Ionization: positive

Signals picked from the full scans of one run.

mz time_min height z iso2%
254.989 1.70 3.4e2 1 -
256.973 1.70 2.5e2 - -
326.965 1.70 1.4e2 1 -
228.964 1.70 9.2e1 - -
211.963 1.70 4.9e1 - -
184.984 1.75 9.9e1 - -
145.954 1.77 1.2e2 1 -
143.958 1.79 2.7e2 - -
140.995 1.79 7.9e1 - -
101.965 1.79 7.8e1 - -
545.123 1.82 2.6e2 2 -
626.151 1.82 8.0e1 - -
546.627 1.82 7.4e1 - -
822.162 1.82 5.9e1 - -
751.241 1.82 4.8e1 - -
707.177 1.84 3.0e2 1 -
163.059 1.84 4.8e1 - -
424.100 1.85 7.6e1 - -
158.963 1.85 5.0e1 - -
411.070 1.87 1.2e2 - -
412.070 1.87 6.9e1 - -
182.079 1.90 4.0e2 - -
307.075 1.90 3.9e2 2 -
613.156 1.90 1.4e2 - -
308.083 1.90 1.1e2 - -
241.151 1.90 6.4e1 - -
215.978 1.92 4.9e2 - -
101.021 1.92 4.4e2 - -
292.977 1.92 4.2e2 - -
171.989 1.92 3.6e2 - -
289.970 1.92 2.2e2 - -
173.986 1.92 1.5e2 - -
689.115 1.92 9.0e1 - -
143.995 1.92 8.0e1 - -
254.984 1.92 7.4e1 - -
189.955 1.92 6.0e1 - -
213.967 1.92 5.3e1 - -
818.140 1.97 7.1e1 - -
821.144 1.97 5.2e1 - -
210.061 2.01 3.0e2 - -
509.984 2.01 2.4e2 - -
138.090 2.01 2.1e2 - -
507.986 2.02 4.4e2 - -
121.063 2.02 3.3e2 - -
372.110 2.02 2.8e2 - -
160.079 2.02 1.3e2 - -
425.021 2.02 1.0e2 - -
649.215 2.02 6.0e1 - -
265.980 2.02 5.6e1 - -
132.101 2.04 3.4e2 - -
133.104 2.06 8.1e1 - -
700.108 2.11 6.2e1 - -
141.958 2.16 8.6e1 - -
538.125 2.33 2.8e2 1 -
178.124 2.33 7.6e1 - -
146.062 2.40 4.1e2 - -
224.075 2.40 1.7e2 - -
523.999 2.40 1.6e2 - -
129.036 2.40 8.8e1 - -
177.054 2.40 5.5e1 - -
206.065 2.41 8.4e1 - -
138.979 2.52 4.8e1 - -
120.079 2.57 4.3e2 1 -
167.089 2.57 1.5e2 - -
385.104 2.60 3.1e2 - -
146.059 2.60 2.1e2 - -
223.052 2.60 1.7e2 - -
522.975 2.60 1.2e2 - -
534.961 2.62 1.1e2 - -
163.983 2.65 6.3e1 - -
220.117 2.70 1.9e2 - -
186.965 2.70 7.3e1 - -
158.961 2.74 8.7e1 - -
140.994 2.82 7.4e1 - -
400.140 2.86 1.1e3 1 -
536.017 2.86 9.3e2 - -
480.099 2.86 5.8e1 - -
238.089 2.87 9.5e2 - -
538.015 2.87 4.8e2 - -
188.109 2.87 4.4e2 1 -
294.011 2.87 2.0e2 - -
534.015 2.87 1.4e2 - -
459.040 2.92 6.2e1 - -
137.058 2.92 5.3e1 - -
138.977 2.92 5.1e1 - -
158.962 2.96 8.8e1 - -
284.992 2.99 7.7e1 - -
159.968 2.99 5.8e1 - -
113.963 3.01 4.8e1 - -
115.964 3.03 1.9e2 - -
298.091 3.06 1.2e2 - -
485.114 3.08 8.6e2 - -
100.507 3.08 1.9e2 - -
140.952 3.09 5.0e1 - -
138.980 3.09 4.7e1 - -
154.967 3.09 4.5e1 - -
117.960 3.11 8.2e1 - -
133.975 3.11 4.8e1 - -
392.146 3.13 1.3e2 - -
477.975 3.15 7.4e2 - -
479.972 3.15 4.3e2 - -
100.011 3.16 5.2e1 - -
139.984 3.20 4.5e1 - -
188.068 3.23 6.1e2 - -
205.095 3.23 4.0e2 - -
184.985 3.25 7.1e1 - -
1043.147 3.37 1.1e3 - -
1040.135 3.37 3.2e2 1 -
470.078 3.37 1.9e2 - -
308.027 3.37 1.8e2 - -
907.268 3.38 6.1e3 1 31
414.151 3.38 4.9e3 - -
415.161 3.38 1.6e3 - -
416.156 3.38 1.1e3 - -
253.109 3.38 8.6e2 - -
381.135 3.38 8.0e2 - -
1045.144 3.38 7.8e2 1 -
184.114 3.38 3.8e2 - -
185.122 3.38 1.9e2 - -
549.034 3.38 5.3e1 - -
712.081 3.40 4.8e1 - -
207.056 3.42 9.9e2 - -
369.108 3.42 7.7e2 - -
504.984 3.42 5.7e2 - -
130.064 3.42 5.5e2 1 -
506.979 3.42 3.3e2 - -
873.094 3.42 1.0e2 1 -
422.019 3.42 9.7e1 - -
502.986 3.42 5.9e1 - -
508.978 3.43 7.0e1 - -
235.983 3.45 8.7e1 - -
773.207 3.47 8.1e1 - -
138.978 3.50 6.7e1 - -
139.987 3.50 5.0e1 - -
140.952 3.54 5.4e1 - -
202.122 3.54 5.1e1 - -
449.104 3.55 1.1e3 1 6
813.137 3.55 3.0e2 1 -
810.123 3.55 1.5e2 - -
816.134 3.55 5.4e1 - -
757.215 3.57 1.3e4 1 10
611.155 3.57 1.4e3 1 -
193.047 3.57 5.0e2 - -
667.076 3.57 1.8e2 - -
903.273 3.57 8.6e1 - -
129.053 3.57 6.5e1 - -
147.044 3.62 1.9e2 - -
676.305 3.62 1.6e2 1 -
641.166 3.67 3.6e2 - -
140.992 3.71 6.5e1 - -
741.219 3.74 2.4e4 - -
595.163 3.74 6.9e3 1 7
433.107 3.74 3.8e3 1 7
743.220 3.74 3.6e3 1 -
887.277 3.74 1.6e3 1 -
652.085 3.74 7.6e1 - -
866.092 3.74 4.9e1 - -
847.141 3.74 4.7e1 - -
769.172 3.76 9.8e2 2 -
1537.356 3.76 8.0e2 - -
1539.354 3.76 5.8e2 1 -
797.140 3.76 4.9e2 1 46
843.148 3.76 2.2e2 - -
794.135 3.76 1.9e2 1 29
530.055 3.76 1.6e2 - -
768.173 3.76 1.2e2 - -
653.083 3.76 1.1e2 - -
1226.233 3.76 1.1e2 - -
836.147 3.76 1.0e2 - -
648.073 3.76 9.9e1 1 -
763.202 3.76 8.5e1 - -
287.053 3.76 7.9e1 - -
835.147 3.76 7.2e1 - -
869.105 3.76 7.0e1 - -
1509.384 3.76 6.7e1 - -
1167.740 3.76 6.3e1 - -
129.054 3.76 5.5e1 - -
419.579 3.76 5.4e1 - -
833.113 3.76 5.0e1 - -
138.980 3.79 5.5e1 - -
521.198 3.81 6.6e1 - -
207.062 3.83 6.3e2 - -
660.308 3.84 1.0e3 1 -
225.073 3.84 7.0e2 - -
415.079 3.84 3.2e2 - -
829.169 3.84 2.8e2 - -
386.117 3.84 2.2e2 - -
208.067 3.84 2.2e2 - -
440.035 3.84 2.0e2 - -
236.991 3.84 1.1e2 - -
224.066 3.84 9.5e1 - -
177.053 3.84 6.4e1 - -
278.030 3.84 6.3e1 - -
409.101 3.86 5.4e1 - -
600.286 3.88 5.0e2 1 -
595.160 3.88 4.9e2 - -
449.099 3.89 6.2e1 - -
143.959 3.91 1.7e2 - -
757.215 3.91 8.7e1 1 -
184.984 3.91 6.7e1 - -
145.954 3.94 7.7e1 - -
611.156 4.00 2.5e4 1 7
449.103 4.00 1.5e3 1 5
639.109 4.00 7.5e2 2 -
1279.228 4.00 4.5e2 - -
713.080 4.00 3.5e2 1 54
664.069 4.00 2.7e2 1 -
643.146 4.00 2.2e2 - -
505.023 4.00 1.5e2 1 44
1281.232 4.00 1.5e2 - -
706.312 4.00 9.3e1 - -
615.174 4.00 9.3e1 - -
676.297 4.00 9.1e1 - -
609.140 4.00 8.8e1 - -
447.085 4.00 8.8e1 - -
481.090 4.00 5.9e1 - -
660.067 4.00 4.5e1 - -
660.308 4.01 9.3e2 1 -
530.242 4.01 1.2e2 - -
742.234 4.05 8.4e1 - -
140.995 4.05 5.8e1 - -
581.144 4.10 3.2e3 1 9
683.072 4.10 6.1e2 - -
685.067 4.10 3.1e2 - -
757.215 4.10 2.2e2 1 -
301.034 4.10 5.6e1 - -
627.152 4.11 4.8e3 1 10
303.045 4.11 1.9e3 - -
465.097 4.11 7.8e2 1 7
381.029 4.11 3.7e2 - -
680.065 4.11 2.7e2 - -
985.119 4.11 1.6e2 - -
518.011 4.11 1.3e2 - -
140.990 4.11 6.1e1 - -
480.160 4.13 1.1e2 - -
787.222 4.18 1.2e2 1 -
354.113 4.18 8.5e1 - -
138.979 4.18 6.4e1 - -
101.965 4.18 5.6e1 - -
641.173 4.20 8.8e1 - -
712.222 4.20 4.5e1 - -
141.959 4.22 8.5e1 - -
140.952 4.22 6.4e1 - -
433.108 4.27 1.7e3 1 -
1245.239 4.27 1.1e3 1 61
623.616 4.27 5.8e2 - -
697.089 4.27 4.1e2 1 50
489.032 4.27 1.6e2 - -
287.053 4.27 1.3e2 - -
651.081 4.27 6.9e1 - -
701.075 4.27 6.4e1 - -
595.160 4.28 2.5e4 1 8
1839.402 4.28 4.3e2 - -
697.086 4.28 3.9e2 1 53
1841.399 4.28 3.6e2 1 -
1243.239 4.28 1.4e2 - -
649.081 4.28 1.2e2 - -
690.091 4.28 6.3e1 - -
565.150 4.30 5.2e2 1 -
1099.189 4.30 3.0e2 - -
723.042 4.30 6.2e1 - -
449.101 4.32 2.9e3 1 6
741.220 4.32 2.9e2 1 -
546.050 4.32 2.3e2 - -
1190.324 4.32 2.1e2 - -
548.039 4.32 1.3e2 - -
301.031 4.32 6.9e1 - -
544.051 4.32 5.7e1 - -
1219.330 4.34 1.1e2 - -
626.626 4.34 8.4e1 - -
625.170 4.35 3.5e4 1 7
463.117 4.35 1.5e3 1 -
653.125 4.35 8.2e2 2 -
727.095 4.35 4.0e2 1 53
678.086 4.35 2.8e2 - -
654.626 4.35 2.7e2 - -
519.038 4.35 1.1e2 - -
317.061 4.35 7.4e1 - -
1291.244 4.37 2.5e2 - -
1295.250 4.37 6.4e1 - -
449.102 4.39 2.0e3 1 -
544.260 4.39 1.3e3 1 -
1277.229 4.39 8.5e2 - -
1279.229 4.39 5.2e2 1 -
746.310 4.39 2.5e2 - -
576.249 4.39 1.4e2 - -
1288.238 4.39 7.5e1 - -
592.245 4.39 5.8e1 - -
611.154 4.40 1.1e4 1 7
287.048 4.40 3.3e3 1 4
514.248 4.40 2.4e3 1 -
667.076 4.40 7.4e2 1 50
381.028 4.40 5.3e2 - -
664.069 4.40 3.5e2 - -
953.123 4.40 3.2e2 - -
502.016 4.40 1.8e2 - -
950.121 4.40 1.0e2 - -
384.025 4.40 6.4e1 - -
517.261 4.40 4.9e1 - -
513.240 4.42 1.3e2 - -
512.230 4.42 1.1e2 - -
771.229 4.44 2.5e2 1 -
595.160 4.46 2.6e3 1 9
140.989 4.46 6.4e1 - -
484.242 4.49 1.6e2 - -
145.952 4.49 7.4e1 - -
771.236 4.52 5.5e1 - -
719.133 4.61 9.3e1 - -
579.166 4.63 3.0e4 1 7
433.107 4.63 1.1e4 1 -
1213.252 4.63 9.3e2 1 56
1791.415 4.63 6.7e2 1 87
676.114 4.63 5.6e2 1 47
530.055 4.63 4.1e2 1 53
681.093 4.63 2.9e2 1 45
1211.251 4.63 2.1e2 - -
717.138 4.63 1.9e2 - -
632.083 4.63 1.9e2 1 -
1067.193 4.63 1.8e2 - -
1157.333 4.63 1.6e2 - -
674.104 4.63 1.4e2 - -
694.124 4.63 1.0e2 - -
635.090 4.63 7.2e1 - -
707.048 4.63 7.0e1 - -
573.079 4.63 6.8e1 - -
1066.191 4.63 5.8e1 - -
595.163 4.64 2.7e2 1 -
287.053 4.64 2.3e2 - -
571.080 4.64 1.5e2 - -
438.237 4.64 6.1e1 - -
534.052 4.64 5.2e1 - -
646.095 4.64 4.7e1 - -
140.994 4.66 5.6e1 - -
503.186 4.68 2.4e2 - -
311.124 4.68 5.0e1 - -
609.177 4.69 1.6e4 1 9
463.117 4.69 2.9e3 1 -
560.066 4.69 4.0e2 - -
562.057 4.69 2.4e2 - -
708.119 4.69 2.4e2 - -
747.150 4.69 1.9e2 - -
662.090 4.69 1.6e2 - -
601.093 4.69 1.4e2 - -
704.115 4.69 1.2e2 - -
713.098 4.69 1.2e2 - -
603.089 4.69 8.1e1 - -
711.108 4.71 1.9e2 - -
438.232 4.73 1.9e3 1 7
292.198 4.73 1.6e2 - -
498.253 4.76 2.2e3 1 -
322.209 4.76 2.6e2 - -
186.957 4.76 5.2e1 - -
101.008 4.76 4.5e1 - -
528.265 4.78 9.8e2 1 -
130.063 4.78 5.3e1 - -
188.108 4.81 8.2e1 - -
563.070 4.81 7.2e1 - -
468.243 4.83 1.8e3 1 -
355.114 4.83 1.4e2 - -
498.251 4.91 5.0e3 1 10
207.059 4.91 1.5e3 - -
737.082 4.91 5.5e2 1 -
322.209 4.91 3.4e2 1 -
394.037 4.91 3.1e2 - -
208.068 4.91 2.8e2 - -
231.973 4.91 2.5e2 - -
353.013 4.91 2.2e2 - -
647.121 4.91 1.7e2 - -
175.038 4.91 1.4e2 - -
341.079 4.91 1.1e2 - -
233.969 4.91 8.6e1 - -
440.023 4.91 8.4e1 - -
225.073 4.91 7.4e1 - -
177.053 4.93 1.7e2 1 -
438.029 4.93 1.0e2 - -
111.018 4.93 8.3e1 - -
325.050 4.93 6.3e1 - -
397.003 5.00 2.3e2 - -
398.998 5.00 9.4e1 - -
435.020 5.00 6.9e1 - -
178.034 5.05 4.2e2 - -
114.036 5.05 2.9e2 - -
558.654 5.05 1.1e2 2 -
898.363 5.05 1.0e2 - -
180.029 5.05 6.4e1 - -
1060.407 5.07 4.0e2 - -
736.302 5.07 2.0e2 1 -
544.261 5.07 1.5e2 - -
1062.413 5.07 7.8e1 - -
140.991 5.07 6.4e1 - -
479.114 5.14 4.2e2 - -
317.063 5.14 2.3e2 - -
140.988 5.17 6.5e1 - -
898.356 5.17 5.4e1 - -
141.960 5.20 8.2e1 - -
1146.398 5.25 5.8e1 - -
140.992 5.27 7.6e1 - -
487.117 5.34 1.1e2 - -
139.987 5.42 4.7e1 - -
898.359 5.46 1.7e2 - -
